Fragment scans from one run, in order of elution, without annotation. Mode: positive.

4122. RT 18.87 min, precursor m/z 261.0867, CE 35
BEGIN PEAKS
145.059: 26%
188.092: 68%
200.137: 3%
216.976: 100%
END PEAKS

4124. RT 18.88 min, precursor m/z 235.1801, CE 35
BEGIN PEAKS
86.066: 100%
87.114: 6%
END PEAKS

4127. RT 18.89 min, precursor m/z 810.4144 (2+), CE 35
BEGIN PEAKS
665.859: 15%
680.026: 94%
722.596: 25%
736.357: 100%
737.036: 85%
787.780: 15%
788.556: 18%
1164.525: 31%
1165.497: 16%
1221.609: 17%
END PEAKS

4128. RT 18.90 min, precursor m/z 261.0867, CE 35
BEGIN PEAKS
145.083: 24%
188.065: 70%
200.124: 4%
216.998: 100%
END PEAKS

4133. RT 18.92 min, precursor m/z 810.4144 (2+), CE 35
BEGIN PEAKS
666.083: 26%
679.799: 46%
680.526: 51%
736.330: 100%
737.073: 86%
788.075: 25%
1065.438: 13%
1164.528: 32%
1165.526: 15%
1221.503: 14%
END PEAKS

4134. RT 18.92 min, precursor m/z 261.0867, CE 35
BEGIN PEAKS
145.091: 24%
188.068: 68%
200.094: 4%
217.018: 100%
END PEAKS

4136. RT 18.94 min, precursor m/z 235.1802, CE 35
BEGIN PEAKS
86.042: 100%
87.134: 5%
END PEAKS

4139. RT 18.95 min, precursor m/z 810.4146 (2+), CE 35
BEGIN PEAKS
666.104: 16%
679.815: 38%
680.544: 30%
736.578: 100%
737.461: 19%
788.042: 17%
793.425: 9%
1065.371: 9%
1164.475: 24%
1165.552: 11%
END PEAKS

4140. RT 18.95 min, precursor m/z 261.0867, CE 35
BEGIN PEAKS
145.020: 28%
188.039: 66%
200.142: 4%
215.138: 2%
217.044: 100%
243.065: 3%
END PEAKS

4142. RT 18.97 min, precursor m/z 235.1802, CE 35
BEGIN PEAKS
86.070: 100%
87.068: 5%
END PEAKS

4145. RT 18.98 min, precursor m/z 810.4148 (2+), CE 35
BEGIN PEAKS
679.830: 36%
680.589: 27%
722.589: 15%
736.579: 100%
737.477: 10%
787.823: 11%
788.572: 10%
1065.399: 9%
1164.438: 19%
1165.531: 12%
END PEAKS

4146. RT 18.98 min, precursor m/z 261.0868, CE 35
BEGIN PEAKS
145.143: 26%
179.077: 2%
188.063: 68%
200.080: 4%
215.028: 3%
217.074: 100%
243.120: 5%
END PEAKS

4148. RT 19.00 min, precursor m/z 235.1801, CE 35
BEGIN PEAKS
86.050: 100%
87.056: 5%
END PEAKS

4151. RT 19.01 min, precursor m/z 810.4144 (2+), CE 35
BEGIN PEAKS
665.967: 11%
679.742: 31%
680.542: 29%
736.562: 100%
737.465: 16%
788.125: 17%
1065.390: 10%
1164.489: 21%
1165.541: 11%
1221.528: 9%
END PEAKS

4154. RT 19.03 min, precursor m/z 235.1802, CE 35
BEGIN PEAKS
86.032: 100%
87.114: 5%
END PEAKS

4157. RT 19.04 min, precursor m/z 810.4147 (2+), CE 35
BEGIN PEAKS
679.849: 50%
680.576: 42%
722.358: 13%
736.371: 100%
737.026: 69%
788.091: 25%
1065.461: 14%
1164.502: 32%
1165.518: 16%
1221.585: 13%
END PEAKS

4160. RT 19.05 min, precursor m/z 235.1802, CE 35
BEGIN PEAKS
86.041: 100%
87.102: 6%
END PEAKS

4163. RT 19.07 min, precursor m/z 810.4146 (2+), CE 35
BEGIN PEAKS
665.884: 15%
679.809: 48%
680.455: 43%
722.842: 22%
736.336: 100%
737.077: 73%
787.800: 15%
1065.348: 14%
1164.555: 29%
1165.454: 15%
END PEAKS

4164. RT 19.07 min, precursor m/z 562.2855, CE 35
BEGIN PEAKS
301.095: 11%
308.168: 11%
319.141: 25%
329.175: 30%
347.154: 23%
365.237: 100%
382.232: 29%
382.939: 52%
474.825: 42%
544.571: 11%
END PEAKS

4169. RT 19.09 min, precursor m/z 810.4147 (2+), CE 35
BEGIN PEAKS
666.056: 21%
680.048: 92%
680.975: 13%
736.356: 100%
737.040: 79%
787.827: 13%
788.593: 16%
1164.479: 33%
1165.488: 17%
1221.486: 14%
END PEAKS

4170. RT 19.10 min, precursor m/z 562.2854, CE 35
BEGIN PEAKS
308.156: 21%
319.040: 29%
329.194: 21%
347.197: 24%
365.111: 100%
382.205: 25%
382.939: 49%
474.489: 21%
475.261: 46%
512.367: 14%
END PEAKS

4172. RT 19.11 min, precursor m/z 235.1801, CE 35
BEGIN PEAKS
86.031: 100%
87.143: 5%
END PEAKS

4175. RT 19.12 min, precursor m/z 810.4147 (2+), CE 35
BEGIN PEAKS
666.018: 24%
680.038: 84%
681.083: 15%
722.645: 19%
736.356: 100%
737.033: 80%
788.062: 24%
1164.462: 30%
1165.510: 18%
1221.517: 13%
END PEAKS

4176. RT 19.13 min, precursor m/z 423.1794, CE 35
BEGIN PEAKS
197.243: 3%
237.031: 100%
282.138: 4%
293.181: 57%
378.134: 18%
405.184: 28%
END PEAKS

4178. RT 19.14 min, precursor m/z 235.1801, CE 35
BEGIN PEAKS
86.018: 100%
87.130: 5%
END PEAKS

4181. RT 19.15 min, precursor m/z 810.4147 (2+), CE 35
BEGIN PEAKS
665.871: 10%
680.076: 49%
722.605: 15%
736.137: 14%
736.763: 100%
787.786: 11%
788.624: 9%
1164.546: 21%
1165.551: 12%
1221.560: 8%
END PEAKS

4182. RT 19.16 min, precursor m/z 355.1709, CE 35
BEGIN PEAKS
132.128: 34%
176.032: 100%
192.917: 3%
237.159: 2%
336.660: 8%
END PEAKS

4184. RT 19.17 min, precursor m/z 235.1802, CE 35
BEGIN PEAKS
86.032: 100%
87.103: 5%
END PEAKS

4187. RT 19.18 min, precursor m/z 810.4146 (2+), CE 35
BEGIN PEAKS
666.481: 10%
679.743: 31%
680.592: 32%
723.095: 8%
736.643: 100%
737.532: 14%
788.095: 14%
1164.491: 20%
1165.509: 12%
1221.567: 10%
END PEAKS

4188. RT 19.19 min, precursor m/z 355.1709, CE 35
BEGIN PEAKS
132.058: 37%
175.902: 100%
192.895: 5%
237.094: 3%
309.930: 3%
336.316: 4%
END PEAKS

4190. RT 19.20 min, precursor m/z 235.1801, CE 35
BEGIN PEAKS
86.036: 100%
87.147: 6%
END PEAKS

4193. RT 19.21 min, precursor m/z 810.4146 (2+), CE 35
BEGIN PEAKS
666.089: 14%
679.760: 33%
680.543: 28%
722.608: 13%
736.558: 100%
737.453: 14%
788.132: 18%
1164.493: 20%
1165.497: 11%
1221.477: 8%
END PEAKS

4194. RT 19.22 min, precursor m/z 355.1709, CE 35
BEGIN PEAKS
132.150: 32%
175.890: 100%
193.013: 3%
237.067: 8%
310.023: 3%
336.036: 3%
END PEAKS

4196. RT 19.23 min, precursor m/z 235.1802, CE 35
BEGIN PEAKS
86.007: 100%
87.136: 5%
END PEAKS

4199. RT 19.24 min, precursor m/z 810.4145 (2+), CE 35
BEGIN PEAKS
666.517: 15%
679.838: 58%
680.574: 42%
722.609: 22%
736.370: 100%
737.039: 84%
787.939: 20%
1164.507: 34%
1165.576: 17%
1221.549: 17%
END PEAKS

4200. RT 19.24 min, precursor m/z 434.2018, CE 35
BEGIN PEAKS
107.069: 13%
209.227: 34%
227.069: 60%
248.171: 10%
267.079: 34%
268.055: 87%
268.699: 100%
308.991: 14%
371.270: 19%
415.923: 27%
END PEAKS

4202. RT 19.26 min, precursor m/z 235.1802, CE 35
BEGIN PEAKS
86.039: 100%
87.136: 5%
END PEAKS

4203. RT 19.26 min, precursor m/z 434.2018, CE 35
BEGIN PEAKS
107.085: 18%
227.078: 13%
253.851: 46%
254.752: 100%
266.231: 16%
267.084: 30%
303.167: 33%
309.006: 14%
390.007: 48%
416.341: 15%
END PEAKS

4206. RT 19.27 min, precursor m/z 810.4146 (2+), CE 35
BEGIN PEAKS
665.808: 12%
679.943: 58%
722.521: 14%
736.477: 100%
787.837: 13%
793.294: 7%
1065.437: 10%
1164.479: 21%
1165.502: 6%
1221.504: 10%
END PEAKS

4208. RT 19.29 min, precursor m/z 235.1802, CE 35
BEGIN PEAKS
86.019: 100%
87.149: 5%
END PEAKS

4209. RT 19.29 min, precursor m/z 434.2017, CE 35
BEGIN PEAKS
107.041: 37%
249.179: 19%
267.280: 100%
303.277: 20%
308.117: 21%
309.018: 40%
389.417: 17%
390.215: 42%
416.082: 39%
416.901: 18%
END PEAKS

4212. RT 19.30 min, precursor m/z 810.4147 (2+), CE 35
BEGIN PEAKS
665.784: 13%
679.773: 41%
680.410: 12%
722.535: 16%
736.532: 100%
788.019: 20%
1065.532: 11%
1164.462: 26%
1165.588: 8%
1221.561: 11%
END PEAKS

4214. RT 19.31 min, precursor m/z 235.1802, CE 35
BEGIN PEAKS
86.069: 100%
87.148: 5%
END PEAKS

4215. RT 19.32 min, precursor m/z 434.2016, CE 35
BEGIN PEAKS
107.084: 34%
249.124: 18%
252.946: 28%
253.909: 79%
266.077: 24%
267.125: 100%
273.053: 18%
308.980: 39%
390.032: 49%
416.202: 28%
END PEAKS

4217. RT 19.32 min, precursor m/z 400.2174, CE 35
BEGIN PEAKS
145.018: 7%
162.970: 18%
216.896: 5%
240.877: 5%
250.236: 6%
250.892: 49%
258.982: 33%
276.929: 10%
294.909: 100%
382.776: 14%
END PEAKS

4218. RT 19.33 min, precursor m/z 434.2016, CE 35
BEGIN PEAKS
249.053: 18%
266.904: 7%
273.137: 5%
294.212: 12%
303.118: 13%
307.048: 5%
308.053: 21%
390.119: 100%
398.714: 4%
417.163: 5%
END PEAKS

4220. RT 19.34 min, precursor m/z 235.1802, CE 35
BEGIN PEAKS
86.056: 100%
87.135: 5%
END PEAKS

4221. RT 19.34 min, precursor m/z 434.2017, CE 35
BEGIN PEAKS
107.036: 27%
249.125: 14%
253.280: 28%
253.943: 24%
267.112: 64%
267.881: 100%
294.200: 13%
307.930: 26%
308.989: 27%
390.075: 68%
END PEAKS

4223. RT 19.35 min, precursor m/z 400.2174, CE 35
BEGIN PEAKS
145.062: 7%
162.981: 14%
216.896: 5%
220.942: 4%
240.945: 5%
250.799: 57%
259.098: 29%
276.995: 8%
294.903: 100%
382.661: 14%
END PEAKS

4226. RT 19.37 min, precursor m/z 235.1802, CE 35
BEGIN PEAKS
86.040: 100%
87.121: 5%
END PEAKS

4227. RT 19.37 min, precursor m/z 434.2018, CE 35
BEGIN PEAKS
107.053: 20%
209.175: 21%
249.154: 23%
253.244: 24%
266.771: 43%
272.951: 15%
307.900: 23%
308.986: 24%
371.133: 15%
390.102: 100%
END PEAKS

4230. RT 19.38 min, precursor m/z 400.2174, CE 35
BEGIN PEAKS
144.979: 10%
163.092: 18%
217.025: 6%
241.103: 6%
251.013: 42%
258.313: 7%
258.973: 36%
277.012: 10%
294.891: 100%
381.714: 7%
END PEAKS

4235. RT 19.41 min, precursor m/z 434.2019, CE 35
BEGIN PEAKS
175.147: 31%
209.213: 82%
227.073: 31%
254.738: 50%
267.158: 34%
268.203: 64%
268.892: 51%
371.006: 42%
390.095: 100%
416.203: 36%
END PEAKS

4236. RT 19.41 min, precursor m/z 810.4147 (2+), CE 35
BEGIN PEAKS
665.804: 12%
679.761: 37%
680.418: 10%
722.464: 15%
736.468: 100%
787.836: 16%
793.482: 7%
1065.398: 10%
1164.511: 21%
1221.514: 11%
END PEAKS

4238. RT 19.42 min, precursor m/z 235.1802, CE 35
BEGIN PEAKS
86.074: 100%
87.003: 5%
END PEAKS

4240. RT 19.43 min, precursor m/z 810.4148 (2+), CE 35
BEGIN PEAKS
666.049: 24%
680.059: 83%
722.596: 25%
736.367: 100%
737.061: 93%
788.071: 27%
1065.410: 15%
1164.574: 30%
1165.559: 18%
1221.483: 14%
END PEAKS

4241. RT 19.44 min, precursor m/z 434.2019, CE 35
BEGIN PEAKS
133.176: 10%
173.201: 13%
175.181: 41%
191.178: 29%
209.076: 100%
227.164: 28%
353.080: 16%
371.242: 29%
415.332: 10%
416.131: 22%
END PEAKS

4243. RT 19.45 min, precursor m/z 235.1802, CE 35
BEGIN PEAKS
86.044: 100%
87.108: 5%
END PEAKS

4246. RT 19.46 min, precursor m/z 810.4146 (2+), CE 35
BEGIN PEAKS
666.131: 15%
679.800: 29%
680.500: 33%
722.553: 14%
736.571: 100%
737.545: 13%
788.138: 18%
1164.506: 20%
1165.505: 10%
1221.543: 9%
END PEAKS

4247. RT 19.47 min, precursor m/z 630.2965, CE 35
BEGIN PEAKS
321.257: 20%
409.171: 20%
443.972: 100%
451.055: 33%
460.893: 19%
461.841: 31%
523.588: 21%
585.107: 65%
612.066: 75%
613.066: 55%
END PEAKS

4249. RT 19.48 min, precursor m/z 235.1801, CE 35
BEGIN PEAKS
86.084: 100%
87.157: 6%
END PEAKS

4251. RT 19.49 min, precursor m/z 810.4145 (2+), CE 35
BEGIN PEAKS
666.101: 27%
679.848: 46%
680.498: 50%
736.289: 97%
737.050: 100%
788.106: 27%
1065.430: 13%
1164.459: 29%
1165.447: 18%
1221.499: 15%
END PEAKS

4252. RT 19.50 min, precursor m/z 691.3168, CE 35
BEGIN PEAKS
285.190: 6%
307.070: 12%
349.016: 11%
367.205: 23%
619.041: 8%
637.314: 40%
654.477: 12%
655.205: 74%
672.485: 42%
673.155: 100%
END PEAKS

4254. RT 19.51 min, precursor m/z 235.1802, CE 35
BEGIN PEAKS
86.008: 100%
87.173: 5%
END PEAKS

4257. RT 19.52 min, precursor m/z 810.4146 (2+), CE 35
BEGIN PEAKS
666.105: 22%
679.812: 47%
680.539: 50%
723.216: 13%
736.320: 100%
737.050: 85%
788.518: 15%
1065.403: 15%
1164.480: 32%
1165.525: 18%
END PEAKS

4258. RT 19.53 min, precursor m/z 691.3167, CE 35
BEGIN PEAKS
303.034: 16%
307.012: 13%
349.326: 18%
367.356: 37%
529.036: 19%
619.286: 15%
637.235: 31%
655.055: 99%
672.667: 100%
673.285: 31%
END PEAKS

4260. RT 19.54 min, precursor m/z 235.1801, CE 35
BEGIN PEAKS
86.070: 100%
87.064: 5%
END PEAKS

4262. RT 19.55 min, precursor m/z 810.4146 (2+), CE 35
BEGIN PEAKS
679.795: 31%
680.541: 27%
722.541: 11%
736.581: 100%
737.511: 10%
787.845: 8%
1065.528: 9%
1164.419: 18%
1165.536: 12%
1221.500: 8%
END PEAKS

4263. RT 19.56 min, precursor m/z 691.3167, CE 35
BEGIN PEAKS
367.358: 16%
479.701: 7%
589.426: 8%
601.332: 8%
617.113: 11%
634.983: 8%
636.865: 27%
655.194: 63%
672.863: 100%
673.987: 8%
END PEAKS

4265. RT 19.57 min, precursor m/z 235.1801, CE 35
BEGIN PEAKS
86.038: 100%
87.063: 5%
END PEAKS

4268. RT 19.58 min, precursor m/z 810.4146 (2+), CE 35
BEGIN PEAKS
665.758: 15%
679.780: 50%
680.540: 48%
722.653: 23%
736.358: 100%
737.054: 93%
787.861: 19%
1065.448: 15%
1164.528: 32%
1165.571: 18%
END PEAKS

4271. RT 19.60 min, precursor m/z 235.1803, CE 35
BEGIN PEAKS
86.067: 100%
87.096: 4%
END PEAKS

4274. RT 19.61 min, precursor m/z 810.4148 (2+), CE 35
BEGIN PEAKS
665.915: 8%
679.836: 34%
680.551: 26%
722.545: 14%
736.554: 100%
737.436: 13%
788.073: 15%
1164.508: 18%
1165.521: 12%
1221.585: 9%
END PEAKS

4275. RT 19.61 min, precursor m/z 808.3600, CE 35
BEGIN PEAKS
345.362: 17%
617.535: 19%
647.517: 16%
680.555: 81%
697.417: 18%
734.943: 24%
746.764: 22%
780.478: 100%
790.437: 44%
791.376: 85%
END PEAKS

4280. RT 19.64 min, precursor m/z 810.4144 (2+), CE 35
BEGIN PEAKS
666.068: 23%
680.011: 79%
680.966: 14%
722.768: 24%
736.356: 100%
737.031: 75%
788.119: 26%
1065.368: 15%
1164.495: 33%
1165.529: 17%
END PEAKS

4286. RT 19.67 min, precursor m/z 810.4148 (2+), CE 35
BEGIN PEAKS
666.547: 13%
679.780: 56%
680.388: 37%
722.629: 22%
736.366: 100%
737.045: 83%
788.564: 17%
1164.498: 34%
1165.527: 22%
1221.517: 13%
END PEAKS

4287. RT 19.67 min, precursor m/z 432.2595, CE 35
BEGIN PEAKS
149.046: 6%
189.221: 11%
191.177: 18%
207.047: 100%
224.219: 6%
225.031: 44%
368.835: 31%
386.055: 9%
386.911: 51%
415.296: 43%
END PEAKS

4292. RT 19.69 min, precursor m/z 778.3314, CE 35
BEGIN PEAKS
331.135: 4%
452.210: 10%
470.164: 40%
471.297: 8%
614.159: 9%
632.160: 100%
633.215: 17%
724.207: 5%
742.062: 4%
760.161: 12%
END PEAKS

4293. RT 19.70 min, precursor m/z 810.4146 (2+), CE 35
BEGIN PEAKS
666.018: 15%
679.948: 58%
722.500: 21%
736.486: 100%
788.048: 20%
793.636: 6%
1065.411: 10%
1164.525: 25%
1165.638: 6%
1221.551: 10%
END PEAKS

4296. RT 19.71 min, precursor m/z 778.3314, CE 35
BEGIN PEAKS
331.172: 5%
452.243: 10%
470.161: 44%
471.303: 7%
614.185: 10%
632.125: 100%
633.177: 18%
742.002: 4%
760.182: 13%
761.337: 4%
END PEAKS

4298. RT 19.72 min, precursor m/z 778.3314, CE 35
BEGIN PEAKS
452.202: 6%
453.298: 10%
470.221: 29%
471.133: 44%
615.263: 12%
632.363: 41%
633.154: 100%
725.191: 11%
743.004: 11%
761.187: 33%
END PEAKS

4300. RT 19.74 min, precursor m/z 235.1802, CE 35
BEGIN PEAKS
86.012: 100%
87.066: 5%
END PEAKS

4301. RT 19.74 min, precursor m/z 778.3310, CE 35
BEGIN PEAKS
452.237: 10%
470.138: 40%
471.211: 8%
598.161: 4%
614.155: 8%
632.124: 100%
633.272: 17%
724.284: 4%
760.245: 10%
761.189: 4%
END PEAKS

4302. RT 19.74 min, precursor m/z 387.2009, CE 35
BEGIN PEAKS
149.169: 7%
161.207: 4%
163.114: 3%
189.174: 9%
207.083: 100%
225.076: 29%
367.422: 2%
368.768: 28%
END PEAKS

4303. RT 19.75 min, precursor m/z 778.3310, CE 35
BEGIN PEAKS
452.216: 7%
470.203: 35%
471.199: 9%
614.222: 8%
616.188: 4%
632.107: 100%
633.174: 24%
634.155: 4%
760.192: 15%
761.223: 5%
END PEAKS

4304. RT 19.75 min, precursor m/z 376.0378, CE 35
BEGIN PEAKS
307.938: 100%
END PEAKS

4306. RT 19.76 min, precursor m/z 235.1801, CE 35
BEGIN PEAKS
86.057: 100%
87.050: 5%
END PEAKS

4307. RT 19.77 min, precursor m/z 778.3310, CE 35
BEGIN PEAKS
331.109: 5%
452.181: 12%
470.234: 45%
471.295: 8%
614.180: 8%
632.126: 100%
633.245: 17%
742.015: 4%
760.144: 13%
761.272: 4%
END PEAKS

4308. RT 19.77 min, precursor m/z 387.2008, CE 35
BEGIN PEAKS
149.106: 7%
161.142: 4%
163.115: 2%
189.143: 8%
207.061: 100%
224.102: 4%
224.840: 33%
367.370: 2%
368.767: 25%
END PEAKS

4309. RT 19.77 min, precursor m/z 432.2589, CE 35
BEGIN PEAKS
149.180: 6%
161.165: 3%
207.082: 100%
224.829: 56%
368.721: 32%
386.218: 24%
386.895: 92%
END PEAKS

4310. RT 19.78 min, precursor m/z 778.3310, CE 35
BEGIN PEAKS
452.248: 7%
453.212: 10%
470.118: 22%
471.206: 39%
615.243: 10%
632.257: 37%
633.250: 100%
725.245: 11%
742.893: 8%
761.198: 32%
END PEAKS

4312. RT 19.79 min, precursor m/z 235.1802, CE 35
BEGIN PEAKS
86.078: 100%
87.144: 5%
END PEAKS

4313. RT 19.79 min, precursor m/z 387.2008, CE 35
BEGIN PEAKS
149.105: 6%
161.155: 4%
163.142: 3%
189.202: 8%
207.086: 100%
224.920: 28%
368.808: 25%
END PEAKS

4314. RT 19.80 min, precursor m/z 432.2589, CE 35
BEGIN PEAKS
161.089: 3%
163.085: 2%
189.226: 7%
207.056: 90%
224.225: 7%
224.913: 41%
367.435: 3%
368.774: 28%
386.778: 100%
END PEAKS

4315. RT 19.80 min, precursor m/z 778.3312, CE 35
BEGIN PEAKS
331.173: 4%
452.184: 10%
470.160: 43%
471.265: 10%
614.138: 10%
632.100: 100%
633.191: 19%
724.194: 5%
742.020: 5%
760.175: 13%
END PEAKS

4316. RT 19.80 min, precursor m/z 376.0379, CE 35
BEGIN PEAKS
307.960: 100%
END PEAKS

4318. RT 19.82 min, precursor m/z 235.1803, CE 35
BEGIN PEAKS
86.045: 100%
87.059: 6%
END PEAKS

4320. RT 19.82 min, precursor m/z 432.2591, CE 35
BEGIN PEAKS
149.131: 5%
163.002: 2%
189.181: 8%
207.101: 100%
225.080: 43%
368.761: 34%
386.190: 21%
386.845: 92%
END PEAKS

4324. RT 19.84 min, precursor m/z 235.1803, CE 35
BEGIN PEAKS
86.046: 100%
87.081: 5%
END PEAKS

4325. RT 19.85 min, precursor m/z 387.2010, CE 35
BEGIN PEAKS
149.197: 6%
161.081: 3%
163.091: 3%
189.223: 9%
207.062: 100%
224.064: 3%
224.931: 32%
368.658: 28%
END PEAKS

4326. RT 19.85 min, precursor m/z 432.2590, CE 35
BEGIN PEAKS
149.158: 5%
189.241: 5%
207.106: 84%
224.275: 7%
224.932: 39%
368.743: 32%
386.746: 100%
END PEAKS

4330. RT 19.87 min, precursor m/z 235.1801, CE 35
BEGIN PEAKS
86.052: 100%
87.107: 6%
END PEAKS

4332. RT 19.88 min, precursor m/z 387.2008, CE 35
BEGIN PEAKS
149.093: 7%
161.142: 4%
163.001: 2%
189.130: 8%
207.084: 100%
224.834: 36%
368.805: 28%
END PEAKS

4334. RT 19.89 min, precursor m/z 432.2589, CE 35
BEGIN PEAKS
149.163: 7%
163.065: 2%
165.173: 2%
189.180: 8%
207.090: 100%
225.092: 34%
367.957: 6%
368.912: 27%
386.126: 12%
386.959: 60%
END PEAKS

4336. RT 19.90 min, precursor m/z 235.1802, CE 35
BEGIN PEAKS
86.054: 100%
87.128: 5%
END PEAKS

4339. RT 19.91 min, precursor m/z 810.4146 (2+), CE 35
BEGIN PEAKS
666.050: 23%
680.002: 89%
680.985: 15%
736.308: 100%
737.067: 89%
788.162: 25%
1065.488: 13%
1164.507: 33%
1165.556: 20%
1221.532: 16%
END PEAKS

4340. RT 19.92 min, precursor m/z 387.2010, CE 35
BEGIN PEAKS
149.147: 6%
161.089: 4%
162.972: 4%
189.225: 11%
207.090: 100%
225.047: 29%
341.221: 4%
367.234: 6%
368.239: 16%
369.028: 30%
END PEAKS

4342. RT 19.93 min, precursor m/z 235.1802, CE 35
BEGIN PEAKS
86.059: 100%
87.020: 5%
END PEAKS

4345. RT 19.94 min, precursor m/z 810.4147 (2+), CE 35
BEGIN PEAKS
666.068: 13%
679.786: 30%
680.523: 32%
736.573: 100%
737.533: 12%
788.055: 17%
793.674: 8%
1164.478: 19%
1165.530: 11%
1221.554: 8%
END PEAKS

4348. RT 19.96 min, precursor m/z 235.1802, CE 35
BEGIN PEAKS
86.017: 100%
87.046: 5%
END PEAKS

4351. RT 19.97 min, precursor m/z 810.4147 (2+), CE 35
BEGIN PEAKS
666.076: 22%
679.813: 49%
680.523: 51%
723.079: 13%
736.320: 100%
737.109: 84%
788.068: 25%
1164.456: 28%
1165.458: 19%
1221.525: 13%
END PEAKS

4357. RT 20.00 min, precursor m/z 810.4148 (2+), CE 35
BEGIN PEAKS
666.068: 17%
680.035: 55%
681.029: 10%
736.522: 100%
737.433: 16%
788.022: 17%
1065.366: 9%
1164.514: 20%
1165.469: 12%
1221.482: 9%
END PEAKS

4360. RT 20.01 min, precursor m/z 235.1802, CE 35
BEGIN PEAKS
86.024: 100%
87.092: 5%
END PEAKS

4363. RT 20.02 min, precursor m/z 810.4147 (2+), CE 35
BEGIN PEAKS
666.053: 15%
679.818: 29%
680.507: 27%
722.609: 14%
736.582: 100%
737.551: 15%
787.855: 9%
788.549: 10%
1164.523: 21%
1165.517: 12%
END PEAKS

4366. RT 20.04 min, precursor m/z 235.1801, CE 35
BEGIN PEAKS
86.076: 100%
87.021: 5%
END PEAKS

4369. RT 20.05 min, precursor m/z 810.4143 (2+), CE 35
BEGIN PEAKS
666.060: 21%
679.985: 96%
680.998: 16%
722.597: 23%
736.379: 100%
737.057: 91%
788.082: 22%
1164.466: 32%
1165.544: 21%
1221.548: 13%
END PEAKS

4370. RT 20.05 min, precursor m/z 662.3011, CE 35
BEGIN PEAKS
246.961: 13%
387.025: 12%
414.228: 9%
497.079: 11%
522.269: 10%
532.433: 28%
602.952: 25%
616.363: 9%
618.325: 10%
644.391: 100%
END PEAKS

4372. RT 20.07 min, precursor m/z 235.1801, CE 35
BEGIN PEAKS
86.052: 100%
87.056: 5%
END PEAKS

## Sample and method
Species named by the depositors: Cucurbita maxima
MS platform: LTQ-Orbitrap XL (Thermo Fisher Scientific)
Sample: isolate: KDRI2022_SE67_CM0001; organism: Cucurbita maxima; treatment: raw; tissue: fruit
Study: LC-MS analysis of boiled squash
